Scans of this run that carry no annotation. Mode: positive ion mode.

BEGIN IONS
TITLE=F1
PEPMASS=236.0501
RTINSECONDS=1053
114.9882 52
118.9456 81
118.9783 66
124.9952 84
125.9607 65
130.9777 95
130.9976 65
132.9938 54
135.9467 74
146.9735 110
153.0041 165
153.9555 92
158.9790 61
162.9696 142
174.1340 66
175.0159 92
175.9852 79
176.9828 999
177.0224 74
193.0284 84
194.9867 84
194.9974 165
195.0081 59
195.9777 70
200.0000 153
211.1658 56
219.0266 86
220.0326 61
END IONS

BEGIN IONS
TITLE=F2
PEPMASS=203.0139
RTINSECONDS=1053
79.0569 173
90.9470 413
90.9561 179
105.9603 185
106.9412 154
113.0007 160
113.9647 333
118.9332 259
118.9410 302
118.9789 247
119.0585 222
131.9741 999
132.9796 173
132.9943 469
134.9738 240
136.9522 629
136.9669 191
148.9772 160
148.9894 296
149.9841 364
154.9647 469
159.0002 173
159.9695 956
160.9707 271
164.9834 160
167.9717 166
176.9793 789
181.0349 228
END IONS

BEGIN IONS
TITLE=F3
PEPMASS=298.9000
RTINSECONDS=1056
145.9601 198
147.0237 224
153.9736 224
168.9373 258
180.8907 233
183.9549 301
188.9253 999
201.1612 207
201.9261 198
208.9205 276
210.9700 224
213.9264 284
215.8923 250
216.0273 233
219.8783 207
222.2659 207
224.9005 224
226.9183 207
235.9138 233
247.0123 207
250.8768 267
254.8959 233
256.8720 241
262.7470 215
274.9195 215
276.9207 233
278.9470 534
283.2589 215
END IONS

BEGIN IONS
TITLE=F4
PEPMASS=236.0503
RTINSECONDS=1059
83.9529 83
106.9918 154
125.0020 193
133.9709 133
134.9872 81
135.9476 130
135.9797 107
148.9894 127
152.9980 135
153.9501 252
153.9575 226
154.9324 88
158.9693 229
159.9661 133
161.9906 78
163.9644 75
165.0312 154
175.0193 359
176.9845 999
177.9585 91
177.9859 127
187.9671 78
193.0293 75
194.9974 114
197.0334 86
203.0349 88
214.8903 86
234.2263 94
END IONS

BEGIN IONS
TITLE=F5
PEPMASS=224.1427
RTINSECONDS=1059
81.0332 75
84.9587 82
91.0518 203
91.0591 177
92.0582 135
93.0688 580
94.0750 155
102.0482 70
103.0574 65
114.9516 131
119.0455 218
119.9487 65
120.0460 80
121.0650 278
132.9628 116
133.9984 70
143.9733 65
149.0221 80
152.9779 82
157.9923 75
163.0484 58
163.1070 65
165.0551 999
165.9877 63
166.0587 75
178.1240 58
183.0176 63
184.9841 65
END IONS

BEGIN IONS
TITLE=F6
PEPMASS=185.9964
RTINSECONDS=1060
97.0646 233
102.9501 358
107.9583 208
108.9659 191
112.0734 183
113.9612 266
116.9499 200
116.9694 300
116.9797 208
125.9555 216
131.9753 258
133.9541 233
135.0566 266
135.9726 225
141.9617 208
146.9601 583
148.9592 999
148.9827 450
149.0071 200
149.9879 233
150.9568 225
151.9553 216
151.9685 216
159.9436 191
159.9765 200
161.9049 266
166.0114 258
182.9099 233
END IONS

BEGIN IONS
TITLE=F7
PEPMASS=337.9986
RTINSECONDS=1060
125.9624 192
182.9638 158
197.8908 344
198.9031 412
206.8678 164
213.8871 226
215.9050 999
216.8630 395
225.8910 152
226.8882 378
226.8974 762
237.1192 186
240.9010 181
240.9129 164
247.9395 164
253.8789 243
254.8915 514
254.9055 502
255.9014 164
258.8607 158
274.8586 265
277.8795 401
280.8908 277
280.9833 231
293.8655 164
294.9143 271
296.9236 372
296.9305 361
END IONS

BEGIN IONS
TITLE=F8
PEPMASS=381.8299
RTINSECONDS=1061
136.0886 234
197.1388 266
198.9001 693
201.7913 226
213.8847 427
215.9013 258
226.8999 556
233.8726 234
240.9462 250
252.8957 242
254.8895 451
278.9278 370
280.8653 395
289.8720 250
291.8745 242
295.9239 467
296.9043 274
296.9321 999
298.9839 314
301.8095 242
310.9247 258
310.9544 242
320.9018 564
336.0578 274
336.9648 234
340.0856 274
353.9642 242
361.8996 258
END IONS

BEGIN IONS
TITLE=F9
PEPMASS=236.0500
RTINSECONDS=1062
87.9678 110
89.9385 103
100.9684 273
106.9934 110
116.9449 117
117.9569 106
120.9517 113
125.9597 174
135.0406 106
135.9440 177
135.9690 177
146.0323 103
148.9885 159
152.9978 213
153.0082 103
153.9584 166
154.1351 113
164.9853 106
167.9836 103
173.0066 128
176.9846 999
177.0006 298
177.0143 152
177.9769 159
188.9310 255
193.0230 166
193.0463 113
194.9937 432
END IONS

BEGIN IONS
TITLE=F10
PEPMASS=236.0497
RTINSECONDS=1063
90.9466 97
111.0774 81
114.9812 131
120.9686 68
125.0038 99
125.9624 88
133.0291 88
134.9891 106
135.9387 133
135.9689 196
136.9525 65
157.0105 72
158.9754 343
161.9825 174
162.9682 113
164.0076 70
174.9875 77
175.0239 70
175.0401 95
176.9859 999
177.9830 115
178.0014 68
186.9568 126
188.9211 68
193.0305 167
194.9996 201
197.0120 77
226.8860 68
END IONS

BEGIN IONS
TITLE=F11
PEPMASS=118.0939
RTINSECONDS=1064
70.9412 500
90.9021 591
91.0539 681
105.0891 636
108.0474 999
113.9640 908
114.0299 658
115.0308 363
END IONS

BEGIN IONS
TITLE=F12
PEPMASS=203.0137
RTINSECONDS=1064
84.9599 619
100.9678 264
108.9563 165
111.9633 178
113.9628 355
130.9642 319
131.9744 325
132.9926 478
136.9549 552
143.0307 184
147.0051 165
148.9623 184
148.9876 625
150.9813 159
151.0069 264
151.9572 221
153.9888 165
154.9629 405
154.9839 184
156.0128 172
156.9990 178
159.9700 999
162.9663 527
164.0154 196
176.9837 306
182.9845 172
194.0174 196
194.9991 178
END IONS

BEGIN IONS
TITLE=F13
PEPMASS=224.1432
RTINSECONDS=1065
91.0561 299
91.0656 117
92.0617 92
93.0705 715
93.0824 121
95.0526 89
103.0520 185
118.0650 103
119.0468 153
119.0818 117
120.0561 82
120.9635 92
121.0651 384
122.0713 167
131.9489 92
136.0386 124
139.0710 92
141.9562 139
148.0612 107
151.9855 89
159.9494 110
165.0554 999
166.0597 412
166.0764 103
177.9606 96
184.9382 89
207.0771 121
222.1289 100
END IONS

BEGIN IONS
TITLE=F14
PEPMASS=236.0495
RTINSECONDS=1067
72.9368 66
80.0564 60
97.0043 62
106.9778 117
108.9593 164
135.9438 109
139.0187 66
143.0874 64
143.9696 55
147.0905 64
147.9681 60
148.9909 164
151.0057 64
153.9555 88
158.9722 86
160.9733 58
161.9804 181
164.9834 101
176.9818 999
177.9857 144
178.0075 72
179.0036 107
180.0106 58
187.8118 74
193.0280 177
194.9939 212
204.0023 60
209.0201 58
END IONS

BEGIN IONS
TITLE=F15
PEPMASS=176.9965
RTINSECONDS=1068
91.0539 261
94.9169 252
95.9472 63
97.0058 234
105.9304 63
106.9760 261
106.9918 261
118.9382 243
125.0004 234
130.9748 81
131.0449 153
132.9955 225
134.0197 207
137.0385 999
137.1066 180
143.9879 189
149.0501 216
149.1510 135
153.9356 252
154.9629 216
158.9635 99
END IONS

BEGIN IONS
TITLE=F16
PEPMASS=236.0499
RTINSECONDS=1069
90.9444 86
91.0554 74
107.9503 74
117.9586 155
125.0050 142
125.9641 89
131.0099 94
133.9718 79
135.9458 66
136.9549 193
141.9653 68
146.0397 74
148.9897 129
153.9506 137
156.9798 68
158.9727 134
163.0054 71
172.9180 76
173.0972 71
174.9896 279
176.9840 999
193.0289 129
193.9856 142
194.9941 231
200.0034 76
225.0382 68
226.8630 84
232.9021 68
END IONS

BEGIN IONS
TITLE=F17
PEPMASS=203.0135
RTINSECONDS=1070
84.9573 216
90.9459 208
102.9518 180
113.9631 474
118.9449 201
125.9692 201
128.9852 180
131.9743 417
132.9814 237
132.9973 611
136.9537 568
141.9598 208
143.1021 230
144.9595 194
146.9698 187
148.9647 381
148.9968 402
149.9813 288
150.9813 237
153.9565 216
155.9956 216
159.9658 568
159.9900 180
160.0559 201
161.9711 201
176.9852 999
177.0143 194
177.9789 187
END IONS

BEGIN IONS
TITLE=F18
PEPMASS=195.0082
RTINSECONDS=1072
95.0452 198
104.0575 119
107.0483 474
107.0599 130
117.9303 113
119.9521 102
120.0225 68
124.9576 158
134.0569 164
135.0438 999
140.9476 147
140.9984 85
143.9732 175
144.9908 164
149.9616 135
155.9764 152
158.9732 119
165.0699 96
167.9162 152
170.9129 158
175.9893 113
181.0617 124
END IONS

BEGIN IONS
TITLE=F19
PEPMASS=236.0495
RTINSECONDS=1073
88.9728 83
125.0060 209
127.0712 69
130.9801 117
132.9932 75
135.9458 67
136.9521 179
145.0977 65
146.9735 60
148.9809 58
149.0949 58
152.9969 148
153.9546 119
158.9828 69
159.9668 69
165.9877 88
174.9923 100
175.0219 65
176.9831 999
177.0122 60
177.9916 213
179.0077 77
179.0220 115
180.9782 198
193.9300 58
194.9924 184
195.9988 104
211.9420 159
END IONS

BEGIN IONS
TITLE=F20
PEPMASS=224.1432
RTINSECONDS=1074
79.0583 82
91.0544 440
92.0573 76
93.0689 291
93.0809 95
95.0705 92
97.0284 79
103.0536 123
103.0565 221
103.0598 142
111.0806 85
119.0467 82
119.0768 104
121.0640 493
121.0831 79
122.0663 155
132.9743 89
133.0644 89
149.0220 85
153.0650 82
155.0201 76
163.0522 73
165.0148 76
165.0528 999
165.0758 126
166.0606 272
175.9730 79
176.9837 79
END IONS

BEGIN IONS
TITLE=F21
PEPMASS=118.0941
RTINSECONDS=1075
89.0349 175
90.9465 999
102.9517 578
110.1435 158
111.9908 140
113.9658 912
114.0495 368
END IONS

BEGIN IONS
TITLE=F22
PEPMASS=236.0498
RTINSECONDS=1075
90.9496 148
97.0073 75
100.9636 127
105.9351 78
106.9918 75
113.9657 135
118.9465 83
122.9618 80
125.0029 282
126.9763 80
132.9694 135
133.9958 124
136.9525 295
144.9594 85
148.9879 122
150.0066 78
154.9686 88
158.9702 155
165.9995 88
167.0366 78
175.0186 119
176.9800 999
193.0272 173
193.9876 83
195.0273 88
195.9955 96
201.0135 80
210.9834 83
END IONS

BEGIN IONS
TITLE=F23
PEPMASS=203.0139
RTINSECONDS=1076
90.9430 523
100.9652 695
104.9636 211
111.0402 234
111.9665 219
120.9686 273
126.8987 219
130.0863 273
131.9697 827
131.9722 999
132.9929 702
135.9422 258
136.9533 640
138.9898 250
141.9762 234
146.9642 226
148.9855 312
149.9635 250
150.9568 297
151.9817 234
152.9931 234
154.9629 242
159.0986 234
159.9711 320
163.9781 234
176.9857 343
181.9481 265
194.9888 250
END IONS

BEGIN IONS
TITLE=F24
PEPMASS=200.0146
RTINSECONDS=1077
84.9601 265
86.9627 248
100.9670 530
100.9765 530
101.9701 300
106.9427 256
108.9547 433
113.9575 433
113.9647 911
115.9760 469
118.9983 265
130.9643 265
131.9716 354
131.9918 796
132.9869 530
134.9601 362
135.9565 292
149.0108 265
154.9896 504
156.0108 274
157.0105 256
159.9695 999
174.0188 265
176.0116 283
176.9847 486
177.9758 469
182.9846 371
196.9904 292
END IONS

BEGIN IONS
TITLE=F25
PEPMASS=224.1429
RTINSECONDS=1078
79.0589 307
81.0359 121
89.0392 132
91.0547 576
92.0588 143
93.0696 549
119.0501 148
121.0668 906
124.9541 137
134.1012 203
146.0674 148
148.9641 126
149.0220 346
154.0913 143
156.9741 110
159.9707 126
165.0517 999
165.0863 461
166.0576 269
167.9499 99
175.0138 99
178.1219 148
182.9886 104
188.9421 99
205.1562 143
222.0833 77
222.1335 181
224.1464 318
END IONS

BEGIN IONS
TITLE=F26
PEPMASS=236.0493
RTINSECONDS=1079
90.9467 266
106.9940 435
107.9487 195
111.9665 208
115.9554 240
118.9432 221
125.0020 746
128.0619 221
133.9487 221
134.9979 227
136.9561 285
148.9921 999
151.9656 370
153.9539 811
158.9700 597
159.9765 201
175.0250 402
176.9816 642
177.0000 240
177.9897 506
178.9985 221
193.0272 389
194.9995 253
197.0071 383
199.9987 779
204.0083 201
209.0068 221
211.9389 578
END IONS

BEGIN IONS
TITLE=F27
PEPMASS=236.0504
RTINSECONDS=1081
106.0076 81
107.9509 81
117.9536 62
125.0030 270
132.9891 81
135.9690 58
136.9517 123
137.0367 56
144.0651 60
148.9678 60
148.9890 148
150.9625 60
151.9798 58
153.9551 166
153.9849 69
158.9867 58
173.0791 65
175.0169 216
176.9838 999
177.8115 67
179.9954 85
183.9777 58
193.0278 233
193.9385 62
194.9845 121
194.9963 127
197.0141 117
202.9978 60
END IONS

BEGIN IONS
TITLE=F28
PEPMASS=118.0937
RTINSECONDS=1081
83.0018 341
90.0415 840
90.9473 999
96.0117 794
99.9467 727
100.1013 659
102.9486 659
106.9427 704
109.9846 590
111.9843 613
113.9661 477
114.0462 227
END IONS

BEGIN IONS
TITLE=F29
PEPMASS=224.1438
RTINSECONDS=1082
77.0378 114
91.0554 398
92.0596 128
93.0691 448
95.0705 35
101.9400 72
108.9547 62
119.0467 39
121.0660 277
135.0388 60
136.0475 60
136.9525 56
137.0403 54
149.0248 91
150.9832 58
157.9903 58
159.9726 54
161.9926 56
165.0542 999
165.1190 25
165.9719 47
166.0610 101
181.9485 31
201.9587 52
203.9564 47
204.0285 62
216.9169 64
219.0527 47
END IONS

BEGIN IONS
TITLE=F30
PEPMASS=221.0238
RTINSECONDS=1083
102.9688 134
104.9730 138
115.9471 112
118.9414 401
119.0501 147
119.9571 129
125.9606 116
132.9948 205
135.9459 232
135.9623 227
136.9548 999
137.0116 174
137.9558 138
142.9483 112
147.0032 134
151.9817 125
153.9544 263
153.9754 138
154.9593 227
154.9743 116
155.9753 170
159.9823 152
162.9714 468
176.9828 227
179.0036 161
180.9784 170
202.0915 147
206.9757 147
END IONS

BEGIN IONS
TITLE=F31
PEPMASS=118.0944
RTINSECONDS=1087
83.9290 368
89.9399 289
92.0470 131
96.0327 408
98.8828 118
111.9844 736
113.9652 999
END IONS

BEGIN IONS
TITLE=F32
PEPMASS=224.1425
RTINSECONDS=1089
77.0384 236
78.0475 112
91.0539 615
91.0846 132
93.0681 276
103.0543 132
106.9807 112
119.0484 112
121.0649 520
121.0756 368
121.0848 172
122.0688 116
125.0072 120
133.9682 140
134.9819 196
158.9905 120
162.9760 108
163.0386 160
165.0545 999
165.0777 116
166.0584 292
167.0346 112
169.0348 104
171.9993 180
176.9633 140
192.9102 116
213.9107 136
222.1110 164
END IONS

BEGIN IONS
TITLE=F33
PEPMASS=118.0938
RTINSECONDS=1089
102.0219 457
106.9285 508
106.9427 406
107.1296 542
108.0378 542
111.9778 423
114.0609 152
114.1247 339
118.0978 999
END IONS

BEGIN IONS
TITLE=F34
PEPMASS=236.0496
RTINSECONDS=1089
81.0759 66
97.0631 78
100.9676 95
106.9947 141
107.9503 70
117.9702 75
125.0033 267
135.9440 73
136.9525 68
144.9594 87
146.9772 85
148.0072 73
148.0239 63
148.9919 219
150.0216 85
153.9659 68
153.9803 126
156.9818 61
158.9754 214
159.0639 63
165.0738 85
175.0118 139
175.0207 109
176.9836 999
177.9830 153
178.0157 68
194.9975 146
226.8929 70
END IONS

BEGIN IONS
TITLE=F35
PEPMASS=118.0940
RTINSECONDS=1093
80.9478 624
83.9360 354
88.9959 229
90.0009 229
96.0447 999
106.9427 666
109.9926 250
114.8847 208
END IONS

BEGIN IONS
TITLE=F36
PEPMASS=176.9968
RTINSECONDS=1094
90.1200 62
92.8994 108
95.0884 186
106.9927 519
112.0637 54
118.0916 256
125.0011 999
129.0548 163
130.9783 201
132.0017 217
132.9920 186
134.1526 93
135.9458 194
137.0412 302
147.9811 209
154.9610 155
155.9707 70
175.0280 287
END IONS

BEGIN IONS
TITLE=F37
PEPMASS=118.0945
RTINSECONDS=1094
102.0451 324
104.0638 311
106.9411 376
112.9779 143
113.9613 999
115.9488 350
115.9653 273
END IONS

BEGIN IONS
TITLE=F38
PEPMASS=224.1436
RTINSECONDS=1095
80.0591 133
82.0284 129
90.0430 113
91.0533 999
92.0602 82
92.0735 129
93.0687 421
93.0780 117
103.0574 90
119.0551 86
120.0661 141
121.0654 851
121.0864 129
121.1184 109
122.1026 105
138.0601 90
145.9620 94
149.0244 222
163.0386 117
165.0597 831
171.0249 105
176.0278 90
176.9857 98
178.1219 98
196.9754 101
205.9463 113
211.1146 113
217.9666 133
END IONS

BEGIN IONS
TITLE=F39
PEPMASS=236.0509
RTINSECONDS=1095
74.9322 123
90.9454 256
97.0133 182
106.9918 177
125.0054 364
130.9765 162
135.9708 118
136.9500 212
144.9619 172
146.9531 138
147.0273 128
148.9884 123
151.9610 172
153.9578 202
161.9848 187
162.9685 276
175.0152 773
176.9830 999
183.9590 128
191.0077 162
193.0293 354
193.0428 280
194.9920 177
195.0123 118
195.9776 133
205.0115 157
218.0773 128
230.8856 123
END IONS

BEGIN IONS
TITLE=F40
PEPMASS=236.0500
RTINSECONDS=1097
90.9502 103
100.9686 110
120.9568 89
125.0027 879
125.9692 120
130.9797 161
134.9872 89
136.9525 96
148.9884 192
149.9972 89
153.9441 134
153.9545 165
154.9648 185
159.9648 127
168.9771 106
169.0169 110
174.9886 185
175.0155 155
176.9820 999
176.9952 326
177.0346 100
193.0229 96
194.0345 96
194.9951 309
204.0329 106
204.9589 96
215.9395 103
229.9283 89
END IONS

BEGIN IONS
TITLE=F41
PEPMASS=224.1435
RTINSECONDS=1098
79.0542 159
91.0516 269
91.0583 148
91.0963 104
91.1036 148
91.9883 55
92.8994 99
93.0688 999
94.0722 313
119.0484 110
120.0594 236
121.0647 313
149.0220 132
161.9828 115
163.0386 198
165.0547 895
166.0606 154
167.9281 82
172.0414 165
191.0776 165
203.9892 187
205.9463 132
END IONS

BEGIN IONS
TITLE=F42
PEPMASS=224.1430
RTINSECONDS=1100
79.0568 283
91.0531 709
93.0679 471
94.0672 105
95.0526 80
102.0482 112
103.0667 98
108.0601 77
119.0523 196
120.0678 80
121.0526 108
121.0635 300
121.0763 87
121.0847 98
129.9955 91
131.0869 119
131.9718 101
135.0406 91
135.1153 119
149.0202 98
165.0539 999
166.0595 161
167.0662 91
179.9777 101
184.9236 80
184.9549 87
195.1214 77
222.1111 94
END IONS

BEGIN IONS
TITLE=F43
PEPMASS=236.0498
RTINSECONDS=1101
114.9865 181
117.9559 144
124.9969 119
129.9921 115
135.9493 132
148.0183 136
158.9760 226
159.9668 132
159.9765 123
163.9742 115
164.9066 148
165.9995 123
175.0179 304
175.0300 152
176.9826 999
177.0081 123
177.9769 132
177.9912 119
186.9944 115
193.0273 296
193.0363 243
193.9492 144
194.9845 123
195.0121 312
203.1003 115
204.9786 136
213.9300 140
234.0529 144
END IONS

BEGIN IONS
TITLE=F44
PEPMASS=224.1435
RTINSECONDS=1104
77.0392 85
78.0908 118
81.0718 73
90.0415 45
91.0543 528
93.0699 248
95.0466 89
95.0601 81
97.0088 85
98.0352 97
107.0472 110
116.9681 114
119.0534 114
120.0544 102
121.0602 223
131.9489 122
135.0459 130
149.0239 158
153.0082 110
159.9881 134
165.0536 999
166.0567 97
167.8626 45
178.1301 89
194.9803 110
203.9345 73
213.8883 106
222.1106 110
END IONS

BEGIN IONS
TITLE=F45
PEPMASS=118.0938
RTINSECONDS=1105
71.0108 109
87.0070 563
105.0412 836
108.9595 436
113.9681 999
114.0527 618
END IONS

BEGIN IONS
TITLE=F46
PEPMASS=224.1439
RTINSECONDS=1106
79.0542 184
89.9646 60
91.0545 524
91.0645 160
92.0602 71
93.0692 341
93.0809 45
103.0565 142
107.0472 58
116.9664 68
118.0417 76
118.9415 79
120.0589 186
121.0633 346
135.0424 139
149.0229 155
155.0162 39
157.0048 68
158.0904 31
165.0531 999
165.0797 79
186.9400 66
187.9649 89
199.9882 79
200.0445 71
205.8914 66
215.0429 39
222.1266 68
END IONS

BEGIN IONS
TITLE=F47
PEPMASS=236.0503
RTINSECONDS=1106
88.9554 237
97.0027 216
124.9986 187
129.0530 187
132.9990 237
135.9404 345
136.9507 208
136.9668 194
149.9916 230
152.9975 661
153.9545 331
155.9745 201
160.9557 208
163.0522 244
166.0212 223
175.0237 381
176.9858 999
176.9980 187
177.0122 230
177.0381 323
179.1019 223
180.9834 187
183.0114 266
190.9654 216
193.0262 417
194.9816 244
195.0337 208
215.9013 201
END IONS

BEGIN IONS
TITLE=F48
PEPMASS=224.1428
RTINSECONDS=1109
79.0542 67
91.0542 867
91.0832 76
92.0590 157
93.0696 999
97.0088 76
103.0527 84
103.0620 101
104.9526 70
108.1429 76
120.0527 76
121.0627 355
121.0949 81
134.9801 73
135.0406 106
136.9615 73
144.0743 84
161.0412 90
163.0522 76
165.0531 938
166.0504 305
166.0544 380
166.0685 84
176.9939 64
179.1019 64
191.0924 64
198.0123 84
224.1395 179
END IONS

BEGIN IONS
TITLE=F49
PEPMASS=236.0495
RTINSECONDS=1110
89.9399 139
97.0133 164
106.9920 249
108.9115 164
108.9547 154
118.0866 144
125.0028 999
134.9534 154
134.9765 174
134.9897 249
136.9515 234
151.9704 189
152.9973 308
153.9505 278
164.9833 219
172.0083 189
175.0199 199
175.9905 249
176.9831 919
176.9928 731
179.0067 263
182.9554 179
193.0291 388
193.9833 298
194.9935 234
203.9367 179
204.9545 159
213.9645 169
END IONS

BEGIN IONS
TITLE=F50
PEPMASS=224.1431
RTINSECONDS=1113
78.0475 100
91.0539 291
93.0701 930
94.0805 122
121.0556 338
121.0662 899
122.0367 127
122.0857 53
144.9557 174
149.0220 122
152.9987 95
153.0139 132
161.2005 48
165.0533 999
166.0627 227
166.0863 127
178.1321 95
182.9699 143
183.9216 143
183.9548 122
190.0906 85
196.9797 159
204.0001 37
204.9479 111
219.2680 58
END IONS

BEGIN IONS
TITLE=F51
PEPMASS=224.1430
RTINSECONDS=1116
74.0127 94
77.0378 123
79.0542 90
90.0401 109
91.0548 203
92.0588 127
93.0691 250
93.0765 90
102.0466 80
103.0543 83
118.9432 130
119.0493 152
120.0577 90
136.0493 87
137.0098 94
143.0874 87
146.9642 101
156.9837 141
165.0548 999
166.0488 94
167.0335 167
178.1270 188
179.9767 112
182.9762 94
184.9528 116
206.1616 109
222.1129 98
224.1435 221
END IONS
